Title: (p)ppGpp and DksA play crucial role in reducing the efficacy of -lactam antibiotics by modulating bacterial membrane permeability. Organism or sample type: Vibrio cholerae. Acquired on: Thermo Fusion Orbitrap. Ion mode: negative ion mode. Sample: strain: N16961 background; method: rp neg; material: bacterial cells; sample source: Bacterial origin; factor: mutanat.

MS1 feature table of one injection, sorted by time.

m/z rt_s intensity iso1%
365.025 524 1.6e4 -
359.999 524 1.2e4 -
325.907 524 1.2e4 -
335.034 524 1.1e4 -
311.013 526 3.0e4 -
269.002 526 2.6e4 -
218.989 526 2.4e4 -
215.922 526 2.2e4 -
391.897 526 2.0e4 -
202.994 526 1.9e4 -
366.984 526 1.7e4 -
543.213 526 1.4e4 -
374.014 526 1.4e4 -
650.868 526 1.0e4 -
371.993 526 9.8e3 -
333.054 526 8.7e3 -
162.999 526 8.5e3 -
345.018 526 8.0e3 -
334.977 526 7.4e3 -
425.982 526 6.2e3 -
289.008 527 3.1e4 -
303.007 527 3.1e4 -
369.036 527 2.9e4 -
292.987 527 2.9e4 -
327.005 527 2.4e4 -
319.039 527 1.9e4 -
353.024 527 1.9e4 -
170.944 527 1.4e4 -
300.969 527 1.3e4 -
430.928 527 1.3e4 -
578.869 527 1.3e4 -
527.872 527 1.3e4 -
375.985 527 1.1e4 -
313.012 527 1.0e4 -
219.005 527 9.7e3 -
284.925 527 9.5e3 -
425.026 527 9.5e3 -
404.000 527 9.1e3 -
288.937 527 8.4e3 -
453.868 527 7.5e3 -
299.033 527 7.1e3 -
288.992 529 3.1e4 -
520.910 529 2.9e4 -
514.893 529 2.6e4 -
267.006 529 2.5e4 -
342.983 529 2.2e4 -
300.902 529 1.5e4 -
200.998 529 1.4e4 -
297.017 529 1.4e4 -
253.011 529 1.3e4 -
342.003 529 1.0e4 -
214.994 529 9.7e3 -
599.871 529 9.1e3 -
406.021 529 8.8e3 -
354.984 531 3.3e4 -
224.979 531 1.5e4 -
397.031 531 1.4e4 -
392.005 531 1.3e4 -
298.996 531 1.3e4 -
462.879 531 1.1e4 -
317.952 531 1.0e4 -
396.994 531 9.5e3 -
369.019 531 9.3e3 -
371.015 533 2.7e4 -
223.097 533 2.3e4 -
174.002 533 2.0e4 -
243.006 533 1.4e4 -
235.000 533 1.3e4 -
285.017 533 1.3e4 -
504.865 533 1.1e4 -
322.977 534 3.2e4 -
324.993 534 3.1e4 -
394.891 534 2.8e4 -
415.021 534 2.4e4 -
582.881 534 2.1e4 -
401.042 534 2.0e4 -
510.881 534 2.0e4 -
463.022 534 1.7e4 -
197.003 534 1.4e4 -
355.004 534 1.4e4 -
436.877 534 1.2e4 -
277.011 534 1.1e4 -
289.028 534 9.5e3 -
287.012 536 2.9e4 -
315.007 536 2.8e4 -
250.995 536 2.3e4 -
94.995 536 1.8e4 -
317.023 536 1.7e4 -
229.009 536 1.3e4 -
364.878 536 1.1e4 -
166.051 538 3.3e4 -
274.992 538 3.0e4 -
394.976 538 2.4e4 -
368.890 538 2.0e4 -
417.156 538 1.9e4 -
255.006 538 1.9e4 -
254.986 538 1.9e4 -
389.025 538 1.3e4 -
329.023 538 9.9e3 -
94.925 538 9.8e3 -
